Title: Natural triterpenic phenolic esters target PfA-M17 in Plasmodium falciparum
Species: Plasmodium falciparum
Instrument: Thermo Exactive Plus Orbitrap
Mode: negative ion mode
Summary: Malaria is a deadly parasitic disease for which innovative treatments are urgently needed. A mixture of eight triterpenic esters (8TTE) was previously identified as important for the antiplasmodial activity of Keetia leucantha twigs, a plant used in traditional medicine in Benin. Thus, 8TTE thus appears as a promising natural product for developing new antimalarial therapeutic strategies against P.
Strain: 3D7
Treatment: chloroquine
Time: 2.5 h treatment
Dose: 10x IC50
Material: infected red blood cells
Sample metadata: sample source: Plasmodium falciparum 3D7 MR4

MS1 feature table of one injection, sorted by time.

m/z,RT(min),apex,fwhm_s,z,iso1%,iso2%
383.291,18.81,2.5e6,4,1,24,-
411.322,18.81,7.5e5,4,-,-,-
533.432,18.81,6.6e5,4,-,-,-
935.223,18.81,3.3e6,6,1,56,-
354.264,18.81,2.8e6,5,1,24,-
441.333,18.81,2.7e6,5,1,25,-
384.275,18.81,1.1e6,6,1,20,-
352.249,18.82,4.1e6,4,1,22,-
467.108,18.82,4.0e6,6,2,59,-
424.306,18.82,3.9e6,6,1,26,-
395.291,18.82,2.6e6,12,1,23,-
426.322,18.82,1.9e6,7,1,25,-
400.306,18.82,1.8e6,4,1,28,-
422.291,18.82,1.8e6,6,1,30,-
477.369,18.82,1.6e6,5,1,31,-
305.173,18.82,1.5e6,4,1,16,-
399.286,18.82,1.4e6,8,1,24,-
452.301,18.82,1.3e6,4,1,25,-
375.278,18.82,1.2e6,9,1,21,35
319.215,18.82,1.0e6,5,-,-,-
437.301,18.82,9.8e5,7,1,28,-
440.301,18.82,9.3e5,9,1,26,-
428.301,18.82,8.9e5,6,1,28,-
382.259,18.82,8.9e5,6,-,-,-
396.275,18.82,7.2e5,5,-,-,-
398.254,18.82,6.4e5,7,-,-,-
318.228,18.82,6.3e5,6,-,-,-
299.169,18.82,6.1e5,11,-,-,-
451.317,18.82,4.9e5,7,-,-,-
444.296,18.82,4.4e5,7,-,-,-
443.312,18.82,4.4e5,6,-,-,-
426.286,18.82,4.4e5,6,-,-,-
368.244,18.83,2.7e6,4,1,22,-
329.208,18.83,1.9e6,6,1,18,-
566.453,18.83,1.1e6,7,1,32,-
255.171,18.83,1.0e6,7,-,-,-
438.285,18.83,1.0e6,5,1,23,-
356.280,18.83,8.3e5,9,-,-,-
510.390,18.83,8.1e5,6,-,-,-
471.307,18.83,7.8e5,4,-,-,-
283.239,18.83,7.3e5,7,-,-,-
299.149,18.83,7.0e5,6,-,-,-
398.291,18.83,5.7e5,6,-,-,-
484.375,18.83,4.7e5,8,-,-,-
479.348,18.83,4.7e5,5,-,-,-
455.349,18.83,4.5e5,17,-,-,-
368.280,18.84,6.8e5,6,-,-,-
439.353,18.84,6.1e5,7,-,-,-
340.304,18.84,6.0e5,13,-,-,-
442.317,18.85,3.2e6,7,1,25,-
394.296,18.85,6.2e5,7,-,-,-
383.255,18.86,3.5e6,7,1,23,-
439.317,18.86,1.6e6,8,1,28,-
408.275,18.86,1.1e6,4,1,27,-
342.192,18.86,7.6e5,21,-,-,-
336.194,18.86,5.8e5,9,-,-,-
339.301,18.87,2.7e6,14,-,-,-
360.292,18.87,1.0e6,6,1,21,-
397.306,18.88,4.1e6,7,1,24,-
298.166,18.88,3.7e6,11,-,-,-
293.187,18.88,1.4e6,6,1,17,-
281.187,18.88,1.1e6,12,-,-,-
317.208,18.88,1.1e6,6,-,-,-
340.285,18.88,5.3e5,11,-,-,-
297.170,18.89,1.8e6,5,1,16,-
415.354,18.89,4.7e5,7,-,-,-
458.312,18.90,3.8e6,4,1,26,-
617.437,18.90,4.3e5,4,-,-,-
352.189,18.91,2.9e6,4,1,17,35
543.365,18.91,2.6e6,6,1,32,-
267.207,18.91,1.7e6,6,1,17,-
254.212,18.91,9.6e5,5,-,-,-
409.307,18.91,8.7e5,7,1,25,-
599.427,18.91,8.6e5,4,1,33,-
358.242,18.91,6.9e5,11,-,-,-
404.265,18.91,6.5e5,4,-,-,-
601.479,18.91,6.2e5,4,1,32,-
299.186,18.91,6.0e5,4,-,-,-
279.160,18.91,5.9e5,6,-,-,-
444.332,18.91,4.6e5,5,-,-,-
546.364,18.91,4.3e5,5,-,-,-
255.207,18.92,4.7e6,12,1,16,-
282.171,18.92,3.7e6,20,1,17,-
291.184,18.92,1.8e6,12,1,16,32
315.264,18.92,1.8e6,7,1,18,-
460.328,18.92,1.4e6,3,1,25,-
482.359,18.92,9.9e5,8,1,31,-
386.291,18.92,6.4e5,6,-,-,-
362.218,18.92,4.4e5,6,-,-,-
410.291,18.93,2.2e6,5,1,27,-
270.207,18.93,1.6e6,13,1,15,-
412.306,18.93,1.2e6,4,1,27,-
380.207,18.93,7.7e5,5,-,-,-
551.406,18.93,5.0e5,6,-,-,-
304.168,18.94,2.4e6,6,-,-,-
565.385,18.94,1.2e6,10,1,34,-
553.458,18.94,4.9e5,5,-,-,-
308.259,18.95,2.5e6,6,1,22,-
495.343,18.95,2.2e6,5,1,29,-
559.395,18.95,2.0e6,4,1,27,-
